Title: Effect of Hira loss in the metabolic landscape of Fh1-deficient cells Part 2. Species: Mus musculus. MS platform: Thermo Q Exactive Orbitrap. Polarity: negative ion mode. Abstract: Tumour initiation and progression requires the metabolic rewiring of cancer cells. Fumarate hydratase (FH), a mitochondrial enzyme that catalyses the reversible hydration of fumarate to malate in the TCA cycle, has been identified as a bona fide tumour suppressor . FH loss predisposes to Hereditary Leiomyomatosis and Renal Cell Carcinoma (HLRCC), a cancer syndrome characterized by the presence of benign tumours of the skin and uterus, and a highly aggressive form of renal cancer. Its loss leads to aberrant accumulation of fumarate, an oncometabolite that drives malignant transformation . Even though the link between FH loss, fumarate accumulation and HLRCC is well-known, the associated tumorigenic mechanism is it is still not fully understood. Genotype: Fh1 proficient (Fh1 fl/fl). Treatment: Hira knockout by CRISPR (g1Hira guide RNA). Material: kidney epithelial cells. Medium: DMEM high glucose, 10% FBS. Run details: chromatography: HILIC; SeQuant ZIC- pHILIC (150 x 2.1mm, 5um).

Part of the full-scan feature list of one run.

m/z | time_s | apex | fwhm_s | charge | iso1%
101.061 | 597 | 8.7e6 | 13 | - | -
87.045 | 597 | 1.7e6 | 39 | - | -
94.981 | 597 | 1.6e6 | 30 | - | -
288.120 | 598 | 6.6e6 | 11 | 1 | 12
108.013 | 602 | 1.8e6 | 10 | 1 | 2
166.054 | 606 | 6.1e6 | 54 | - | -
143.108 | 606 | 2.9e6 | 50 | - | -
101.061 | 608 | 8.3e6 | 5 | - | -
96.970 | 615 | 1.2e6 | 34 | - | -
168.043 | 616 | 1.1e6 | 15 | - | -
145.056 | 617 | 3.0e6 | 9 | - | -
93.035 | 617 | 2.3e6 | 7 | - | -
101.072 | 617 | 1.3e6 | 6 | - | -
145.062 | 620 | 4.4e8 | 11 | 1 | 0
146.065 | 620 | 2.4e7 | 11 | 1 | 2
127.051 | 620 | 2.0e7 | 11 | 1 | 5
291.131 | 620 | 1.2e7 | 14 | 1 | 11
128.035 | 620 | 1.1e7 | 14 | 1 | 5
313.113 | 620 | 7.4e6 | 20 | 1 | 11
356.150 | 620 | 4.0e6 | 19 | 1 | 16
125.036 | 620 | 1.9e6 | 10 | 1 | 7
121.030 | 620 | 1.3e6 | 16 | - | -
107.025 | 620 | 1.1e6 | 7 | 1 | 6
167.044 | 620 | 1.0e6 | 31 | - | -
146.059 | 621 | 3.2e6 | 12 | 1 | 3
129.092 | 621 | 1.5e6 | 30 | - | -
145.079 | 622 | 1.4e6 | 10 | - | -
145.053 | 622 | 1.0e6 | 11 | - | -
96.970 | 623 | 1.3e6 | 43 | - | -
98.025 | 623 | 1.1e6 | 89 | 1 | 4
101.061 | 625 | 8.7e6 | 20 | - | -
93.035 | 625 | 2.0e6 | 5 | - | -
87.045 | 625 | 1.8e6 | 7 | - | -
121.030 | 627 | 1.3e6 | 4 | - | -
131.046 | 628 | 6.8e6 | 11 | 1 | 4
102.056 | 628 | 9.8e5 | 43 | - | -
87.045 | 631 | 1.6e6 | 16 | - | -
88.040 | 631 | 1.5e6 | 10 | - | -
121.030 | 631 | 1.4e6 | 15 | - | -
102.056 | 632 | 1.1e6 | 20 | - | -
101.061 | 637 | 8.6e6 | 9 | - | -
104.035 | 640 | 4.2e6 | 4 | - | -
88.040 | 640 | 1.0e6 | 17 | - | -
118.051 | 640 | 9.4e5 | 14 | 1 | 4
94.981 | 642 | 1.8e6 | 32 | - | -
237.125 | 643 | 3.3e6 | 20 | 1 | 13
74.025 | 643 | 3.2e6 | 5 | 1 | 3
664.119 | 643 | 1.1e6 | 11 | 1 | 25
104.035 | 645 | 3.4e7 | 9 | 1 | 4
346.056 | 645 | 4.3e6 | 10 | 1 | 11
170.997 | 645 | 2.2e6 | 10 | 1 | 3
93.035 | 645 | 2.1e6 | 23 | - | -
217.083 | 646 | 1.4e6 | 9 | 1 | 9
328.059 | 647 | 1.1e6 | 24 | 1 | 12
662.103 | 650 | 6.3e6 | 11 | 1 | 26
540.054 | 650 | 1.8e6 | 11 | 1 | 16
87.045 | 650 | 1.6e6 | 14 | - | -
306.077 | 651 | 1.9e8 | 16 | 1 | 11
272.089 | 651 | 1.3e6 | 17 | 1 | 13
613.161 | 652 | 7.5e6 | 11 | 1 | 25
143.108 | 652 | 2.9e6 | 26 | - | -
152.535 | 652 | 2.1e6 | 11 | 2 | 15
218.067 | 652 | 1.6e6 | 9 | 1 | 9
635.144 | 652 | 1.0e6 | 21 | 1 | 25
91.022 | 653 | 3.4e6 | 40 | - | -
128.035 | 657 | 2.4e7 | 6 | 1 | 4
214.049 | 657 | 6.4e6 | 10 | 1 | 7
521.133 | 657 | 1.9e6 | 10 | 1 | 20
87.045 | 658 | 1.5e6 | 5 | - | -
146.046 | 660 | 3.0e8 | 10 | 1 | 0
102.056 | 660 | 2.2e7 | 9 | 1 | 4
147.049 | 660 | 1.7e7 | 10 | 1 | 1
138.020 | 660 | 9.8e5 | 467 | - | -
315.081 | 661 | 1.8e6 | 10 | 1 | 12
275.089 | 661 | 9.9e5 | 9 | 1 | 15
231.062 | 663 | 2.2e7 | 9 | 1 | 9
188.056 | 663 | 2.9e6 | 9 | 1 | 7
93.035 | 663 | 2.1e6 | 22 | - | -
488.163 | 665 | 9.8e5 | 7 | 1 | 19
247.094 | 666 | 9.9e6 | 9 | 1 | 9
302.100 | 666 | 3.2e6 | 7 | 1 | 11
96.970 | 667 | 5.0e6 | 5 | - | -
121.030 | 667 | 1.2e6 | 7 | - | -
261.073 | 668 | 1.7e7 | 7 | 1 | 10
96.970 | 670 | 1.9e7 | 4 | - | -
304.115 | 670 | 4.3e6 | 9 | 1 | 12
94.981 | 670 | 1.2e6 | 5 | - | -
122.985 | 671 | 2.4e6 | 5 | 1 | 3
121.030 | 671 | 1.4e6 | 17 | - | -
91.022 | 672 | 3.5e6 | 25 | - | -
95.962 | 672 | 9.5e5 | 6 | - | -
244.059 | 673 | 3.5e7 | 14 | 1 | 6
182.059 | 673 | 2.1e7 | 14 | 1 | 5
280.036 | 673 | 2.5e6 | 10 | 1 | 8
152.012 | 673 | 2.5e6 | 12 | 1 | 5
78.959 | 673 | 2.4e6 | 14 | - | -
427.126 | 673 | 2.2e6 | 10 | 1 | 13
548.191 | 673 | 1.5e6 | 9 | 1 | 21
96.970 | 674 | 2.5e7 | 11 | 1 | 0
168.043 | 674 | 1.8e6 | 12 | 1 | 6
228.064 | 674 | 1.6e6 | 12 | 1 | 7
133.034 | 676 | 5.0e6 | 12 | 1 | 2
115.004 | 676 | 1.8e6 | 10 | 1 | 5
114.020 | 676 | 1.2e6 | 11 | 1 | 7
132.030 | 677 | 1.1e8 | 11 | 1 | 0
88.040 | 677 | 4.6e6 | 12 | 1 | 5
122.985 | 677 | 2.2e6 | 9 | - | -
315.097 | 677 | 1.8e6 | 10 | 1 | 13
143.108 | 678 | 2.9e6 | 10 | - | -
94.981 | 678 | 1.1e6 | 7 | - | -
121.030 | 679 | 1.3e6 | 18 | - | -
89.025 | 679 | 9.4e5 | 41 | - | -
101.061 | 681 | 8.7e6 | 45 | - | -
87.045 | 682 | 1.7e6 | 30 | - | -
161.046 | 684 | 1.4e6 | 26 | 1 | 8
174.041 | 684 | 1.3e6 | 9 | 1 | 10
91.022 | 689 | 3.4e6 | 10 | - | -
94.981 | 693 | 1.4e6 | 24 | - | -
134.047 | 695 | 1.5e6 | 21 | - | -
146.046 | 697 | 1.8e7 | 5 | 1 | 6
145.062 | 697 | 6.7e6 | 5 | - | -
128.035 | 697 | 2.5e6 | 18 | - | -
124.007 | 697 | 1.7e6 | 6 | - | -
88.040 | 697 | 1.4e6 | 22 | - | -
129.092 | 698 | 1.4e6 | 28 | - | -
87.045 | 700 | 1.6e6 | 13 | - | -
175.025 | 700 | 1.4e6 | 10 | 1 | 7
171.139 | 701 | 2.0e6 | 477 | - | -
101.061 | 702 | 8.6e6 | 33 | 1 | 7
93.035 | 702 | 2.1e6 | 30 | - | -
203.067 | 703 | 3.7e6 | 12 | 1 | 8
229.083 | 703 | 3.3e6 | 10 | 1 | 10
171.006 | 705 | 7.6e6 | 15 | 1 | 3
233.078 | 705 | 2.9e6 | 10 | 1 | 10
215.033 | 706 | 2.5e6 | 6 | 1 | 9
349.162 | 706 | 1.2e6 | 7 | 1 | 15
169.098 | 706 | 1.1e6 | 10 | 1 | 11
201.038 | 706 | 1.1e6 | 9 | - | -
328.059 | 706 | 1.1e6 | 9 | 1 | 10
179.056 | 707 | 5.7e7 | 7 | 1 | 7
359.120 | 707 | 1.0e7 | 6 | 1 | 14
146.046 | 707 | 7.6e6 | 7 | 1 | 5
367.105 | 707 | 3.6e6 | 7 | 1 | 13
323.029 | 707 | 2.6e6 | 7 | 1 | 11
145.062 | 707 | 2.6e6 | 5 | - | -
161.046 | 707 | 2.1e6 | 9 | 1 | 8
128.035 | 707 | 2.0e6 | 9 | - | -
258.038 | 707 | 1.8e6 | 7 | 1 | 6
366.109 | 707 | 9.5e5 | 7 | - | -
117.019 | 708 | 9.6e6 | 9 | 1 | 4
147.030 | 708 | 6.6e6 | 7 | 1 | 5
277.033 | 708 | 2.2e6 | 9 | 1 | 6
274.105 | 708 | 1.6e6 | 6 | 1 | 7
94.981 | 708 | 1.3e6 | 15 | - | -
129.019 | 708 | 1.1e6 | 10 | - | -
168.991 | 710 | 2.2e7 | 5 | 1 | 3
96.970 | 710 | 1.7e7 | 7 | - | -
246.968 | 710 | 2.9e6 | 6 | - | -
476.075 | 710 | 2.4e6 | 5 | 1 | 12
313.045 | 710 | 2.0e6 | 5 | 1 | 6
349.054 | 710 | 1.9e6 | 5 | 1 | 12
392.566 | 710 | 1.1e6 | 5 | 2 | 28
338.989 | 711 | 1.4e7 | 6 | 1 | 6
341.005 | 711 | 9.4e5 | 6 | - | -
87.045 | 712 | 1.6e6 | 11 | - | -
606.075 | 714 | 5.8e7 | 10 | 1 | 19
210.029 | 714 | 1.6e7 | 9 | 1 | 4
421.065 | 714 | 2.9e6 | 9 | 1 | 9
78.959 | 714 | 1.9e6 | 11 | - | -
129.092 | 714 | 1.4e6 | 16 | - | -
632.101 | 714 | 1.3e6 | 6 | 1 | 14
192.018 | 714 | 1.3e6 | 9 | - | -
302.534 | 716 | 1.4e6 | 11 | 2 | 19
101.024 | 718 | 5.2e6 | 5 | - | -
145.014 | 721 | 2.1e7 | 9 | 1 | 5
613.141 | 721 | 1.3e6 | 9 | 1 | 25
128.035 | 723 | 1.5e6 | 18 | - | -
229.012 | 724 | 2.4e6 | 10 | 1 | 6
426.023 | 726 | 4.7e6 | 21 | 1 | 11
91.022 | 726 | 3.1e6 | 6 | - | -
143.108 | 727 | 2.8e6 | 60 | - | -
94.981 | 727 | 1.3e6 | 15 | - | -
121.030 | 727 | 1.2e6 | 21 | - | -
333.060 | 728 | 7.4e6 | 5 | 1 | 9
87.045 | 731 | 1.6e6 | 20 | - | -
196.895 | 731 | 1.2e6 | 11 | - | -
512.823 | 733 | 3.0e6 | 30 | - | -
586.855 | 733 | 1.2e6 | 23 | - | -
78.959 | 735 | 1.1e7 | 10 | - | -
390.901 | 735 | 5.5e6 | 25 | - | -
488.878 | 735 | 2.3e6 | 23 | - | -
414.846 | 735 | 2.1e6 | 25 | - | -
96.970 | 736 | 1.3e8 | 9 | 1 | 0
194.946 | 736 | 9.1e7 | 11 | 1 | 0
176.936 | 736 | 4.4e7 | 11 | 1 | 0
292.924 | 736 | 2.9e7 | 15 | 1 | 1
158.925 | 736 | 1.5e6 | 11 | - | -
221.060 | 738 | 1.8e6 | 9 | 1 | 8
87.045 | 738 | 1.6e6 | 9 | - | -
89.025 | 740 | 1.2e6 | 53 | - | -
96.970 | 741 | 1.0e8 | 14 | 1 | 0
93.035 | 741 | 2.1e6 | 45 | 1 | 9
78.959 | 742 | 1.1e7 | 18 | - | -
101.061 | 743 | 8.7e6 | 38 | - | -
89.024 | 743 | 1.6e6 | 6 | - | -
133.014 | 745 | 1.3e8 | 10 | 1 | 5
115.004 | 745 | 1.1e7 | 10 | 1 | 4
230.991 | 745 | 1.3e6 | 13 | 1 | 6
134.018 | 746 | 5.6e6 | 10 | 1 | 2
610.800 | 746 | 9.8e5 | 33 | - | -
87.045 | 747 | 1.5e6 | 6 | - | -
91.022 | 752 | 3.5e6 | 32 | - | -
128.035 | 753 | 1.5e6 | 37 | - | -
314.906 | 753 | 1.1e6 | 43 | - | -
189.052 | 755 | 1.1e6 | 9 | 1 | 6
168.991 | 756 | 2.0e6 | 10 | 1 | 4
412.883 | 756 | 1.8e6 | 42 | - | -
259.022 | 756 | 1.3e6 | 22 | 1 | 8
96.960 | 757 | 3.3e6 | 14 | - | -
121.030 | 760 | 1.2e6 | 39 | - | -
91.022 | 762 | 3.3e6 | 6 | - | -
101.061 | 764 | 8.1e6 | 6 | - | -
565.048 | 765 | 3.1e7 | 9 | 1 | 17
96.960 | 766 | 3.7e6 | 8 | - | -
129.092 | 766 | 1.4e6 | 29 | - | -
184.002 | 770 | 2.0e6 | 9 | 1 | 4
175.036 | 771 | 1.2e6 | 8 | 1 | 6
425.081 | 772 | 1.2e6 | 9 | 1 | 18
402.995 | 775 | 4.5e6 | 18 | 1 | 9
505.988 | 776 | 3.5e7 | 15 | 1 | 11
101.061 | 776 | 8.2e6 | 11 | - | -
603.966 | 776 | 2.1e6 | 19 | 1 | 15
527.957 | 776 | 1.6e6 | 18 | 1 | 25
426.023 | 776 | 1.5e6 | 16 | 1 | 12
170.997 | 776 | 1.0e6 | 60 | - | -
259.022 | 780 | 4.7e6 | 9 | 1 | 7
357.000 | 780 | 2.1e6 | 9 | 1 | 7
96.960 | 781 | 4.2e6 | 15 | - | -
101.061 | 785 | 8.1e6 | 21 | - | -
184.986 | 785 | 3.2e6 | 26 | 1 | 3
87.045 | 785 | 1.6e6 | 205 | - | -
101.061 | 787 | 7.9e6 | 9 | - | -
96.960 | 787 | 4.6e6 | 6 | - | -
143.108 | 789 | 2.9e6 | 224 | - | -
128.035 | 789 | 1.5e6 | 14 | - | -
121.030 | 789 | 1.2e6 | 13 | - | -
96.960 | 795 | 6.2e6 | 16 | - | -
129.092 | 795 | 1.4e6 | 9 | - | -
402.011 | 795 | 9.5e5 | 16 | 1 | 10
196.895 | 796 | 2.4e6 | 59 | - | -
611.145 | 801 | 2.0e6 | 9 | 1 | 24
138.971 | 805 | 1.9e6 | 9 | 1 | 3
94.981 | 805 | 1.2e6 | 33 | - | -
282.953 | 809 | 1.9e6 | 34 | 1 | 5
261.073 | 810 | 1.7e6 | 9 | 1 | 10
166.975 | 810 | 1.5e6 | 8 | 1 | 3
96.960 | 811 | 2.4e7 | 8 | 1 | 0
264.942 | 811 | 3.7e6 | 8 | 1 | 4
121.030 | 811 | 1.2e6 | 6 | - | -
91.022 | 813 | 3.4e6 | 17 | - | -
96.960 | 814 | 2.9e7 | 8 | 1 | 0
194.927 | 814 | 1.7e7 | 9 | 1 | 0
216.909 | 814 | 1.1e6 | 8 | - | -
173.009 | 815 | 4.6e6 | 10 | 1 | 7
129.019 | 815 | 1.8e6 | 9 | 1 | 6
128.035 | 815 | 1.5e6 | 6 | - | -
129.092 | 817 | 1.4e6 | 25 | - | -
101.061 | 818 | 8.2e6 | 23 | - | -
194.937 | 818 | 2.4e6 | 43 | - | -
91.022 | 820 | 3.5e6 | 13 | - | -
93.035 | 822 | 2.1e6 | 335 | - | -
482.962 | 825 | 1.0e7 | 18 | 1 | 10
101.061 | 829 | 7.9e6 | 11 | - | -
129.092 | 830 | 1.3e6 | 6 | - | -
121.030 | 830 | 1.2e6 | 8 | - | -
121.030 | 838 | 1.1e6 | 6 | - | -
129.092 | 839 | 1.3e6 | 11 | - | -
196.895 | 841 | 2.1e6 | 71 | - | -
128.035 | 842 | 1.4e6 | 10 | - | -
101.061 | 847 | 8.1e6 | 25 | - | -
91.022 | 847 | 3.2e6 | 6 | - | -
481.978 | 848 | 1.6e6 | 25 | - | -
129.092 | 848 | 1.4e6 | 9 | - | -
121.030 | 848 | 1.1e6 | 27 | - | -
191.020 | 851 | 2.3e7 | 81 | 1 | 6
128.035 | 851 | 1.3e6 | 16 | - | -
91.022 | 857 | 3.2e6 | 11 | - | -
129.092 | 858 | 1.3e6 | 25 | - | -
579.028 | 863 | 8.2e6 | 9 | 1 | 17
101.061 | 868 | 7.8e6 | 9 | - | -
91.022 | 871 | 3.1e6 | 5 | - | -
101.061 | 874 | 7.7e6 | 8 | - | -
91.022 | 877 | 3.1e6 | 10 | - | -
101.061 | 880 | 7.7e6 | 14 | - | -
128.035 | 880 | 1.4e6 | 10 | - | -
129.092 | 880 | 1.3e6 | 5 | - | -
96.970 | 885 | 4.3e6 | 11 | - | -
91.022 | 889 | 3.1e6 | 23 | - | -
116.929 | 889 | 1.0e6 | 8 | - | -
116.929 | 895 | 1.1e6 | 5 | - | -
129.092 | 899 | 1.2e6 | 10 | - | -
96.970 | 901 | 3.7e6 | 13 | - | -
116.929 | 901 | 1.1e6 | 6 | - | -
116.929 | 906 | 1.2e6 | 9 | - | -
101.061 | 910 | 7.8e6 | 22 | - | -
129.092 | 910 | 1.3e6 | 14 | - | -
128.035 | 913 | 1.3e6 | 32 | - | -
145.098 | 917 | 2.1e6 | 11 | 1 | 7
237.125 | 917 | 1.0e6 | 293 | - | -
129.092 | 919 | 1.2e6 | 5 | - | -
121.030 | 920 | 1.1e6 | 9 | - | -
129.092 | 925 | 1.3e6 | 9 | - | -
91.022 | 927 | 3.3e6 | 30 | - | -
116.929 | 927 | 1.2e6 | 29 | - | -
121.030 | 929 | 1.2e6 | 169 | - | -
101.061 | 931 | 7.7e6 | 16 | - | -
129.092 | 938 | 1.3e6 | 10 | - | -
101.061 | 941 | 7.8e6 | 23 | - | -
173.104 | 941 | 5.3e6 | 13 | 1 | 6
128.035 | 941 | 1.3e6 | 32 | - | -
96.970 | 942 | 2.9e6 | 22 | - | -
129.092 | 942 | 1.3e6 | 6 | - | -
128.035 | 952 | 1.2e6 | 9 | - | -
129.092 | 955 | 1.3e6 | 39 | - | -
116.929 | 956 | 1.0e6 | 18 | - | -
128.035 | 961 | 1.3e6 | 108 | - | -
101.061 | 962 | 7.7e6 | 6 | - | -
89.025 | 962 | 9.5e5 | 169 | - | -
91.022 | 966 | 3.2e6 | 11 | - | -
101.061 | 970 | 7.7e6 | 9 | - | -
143.108 | 974 | 2.6e6 | 105 | - | -
87.045 | 984 | 1.4e6 | 105 | - | -
101.061 | 985 | 7.7e6 | 23 | - | -
91.022 | 985 | 3.1e6 | 20 | - | -
94.981 | 985 | 1.0e6 | 249 | - | -
129.092 | 1009 | 1.3e6 | 29 | - | -
101.061 | 1018 | 7.6e6 | 32 | - | -
116.929 | 1018 | 1.4e6 | 28 | - | -
91.022 | 1020 | 3.1e6 | 40 | - | -
101.061 | 1027 | 7.4e6 | 18 | - | -
96.970 | 1027 | 1.8e6 | 43 | - | -
101.061 | 1045 | 7.6e6 | 32 | - | -
100.986 | 1063 | 3.6e6 | 5 | - | -
129.092 | 1063 | 1.3e6 | 32 | - | -
91.022 | 1064 | 3.1e6 | 14 | - | -
80.012 | 1067 | 3.6e6 | 5 | - | -
140.978 | 1069 | 5.4e6 | 5 | - | -
96.988 | 1069 | 2.2e6 | 5 | - | -
80.012 | 1074 | 7.2e6 | 7 | 1 | 4
314.900 | 1074 | 2.0e6 | 11 | - | -
347.886 | 1075 | 2.0e7 | 13 | 1 | 5
612.797 | 1075 | 1.7e7 | 13 | 1 | 8
206.950 | 1075 | 1.2e7 | 16 | 1 | 3
204.971 | 1075 | 3.0e6 | 15 | - | -
145.984 | 1075 | 2.6e6 | 18 | - | -
343.897 | 1075 | 2.1e6 | 10 | - | -
652.790 | 1075 | 2.1e6 | 11 | 1 | 15
401.370 | 1075 | 1.8e6 | 13 | 1 | 6
362.892 | 1075 | 1.4e6 | 13 | - | -
164.978 | 1075 | 1.3e6 | 18 | - | -
389.878 | 1075 | 1.2e6 | 11 | - | -
738.757 | 1075 | 1.2e6 | 10 | - | -
482.872 | 1075 | 1.1e6 | 11 | - | -
402.884 | 1075 | 1.1e6 | 13 | - | -
246.943 | 1075 | 1.0e6 | 15 | - | -
228.932 | 1077 | 1.2e8 | 15 | 1 | 3
162.960 | 1077 | 1.1e8 | 16 | 1 | 1
400.868 | 1077 | 7.7e7 | 13 | 1 | 5
294.904 | 1077 | 7.1e7 | 15 | 1 | 4
334.897 | 1077 | 7.1e7 | 14 | 1 | 3
188.939 | 1077 | 6.4e7 | 16 | 1 | 2
100.986 | 1077 | 6.2e7 | 15 | 1 | 1
166.957 | 1077 | 4.8e7 | 19 | 1 | 2
122.968 | 1077 | 4.3e7 | 18 | - | -
440.861 | 1077 | 2.6e7 | 13 | 1 | 5
184.968 | 1077 | 2.1e7 | 19 | 1 | 3
268.925 | 1077 | 2.1e7 | 15 | 1 | 3
367.882 | 1077 | 1.8e7 | 13 | 1 | 6
506.833 | 1077 | 1.8e7 | 13 | 1 | 6
144.975 | 1077 | 1.6e7 | 18 | 1 | 3
312.915 | 1077 | 1.1e7 | 15 | 1 | 5
272.922 | 1077 | 1.1e7 | 16 | 1 | 5
824.727 | 1077 | 9.4e6 | 10 | 1 | 11
546.825 | 1077 | 9.2e6 | 13 | 1 | 6
140.978 | 1077 | 8.2e6 | 14 | 1 | 1
484.851 | 1077 | 6.1e6 | 13 | 1 | 7
718.762 | 1077 | 4.7e6 | 11 | 1 | 11
171.960 | 1077 | 4.3e6 | 13 | - | -
559.815 | 1077 | 3.6e6 | 10 | 1 | 13
270.943 | 1077 | 3.6e6 | 13 | 1 | 6
277.925 | 1077 | 3.5e6 | 11 | 1 | 4
96.988 | 1077 | 3.1e6 | 14 | - | -
378.887 | 1077 | 3.0e6 | 14 | 1 | 8
202.953 | 1077 | 2.8e6 | 15 | - | -
310.935 | 1077 | 2.7e6 | 13 | - | -
665.780 | 1077 | 2.5e6 | 11 | 1 | 11
256.927 | 1077 | 2.3e6 | 14 | - | -
190.955 | 1077 | 2.1e6 | 16 | - | -
376.907 | 1077 | 2.1e6 | 13 | - | -
356.905 | 1077 | 2.1e6 | 15 | 1 | 4
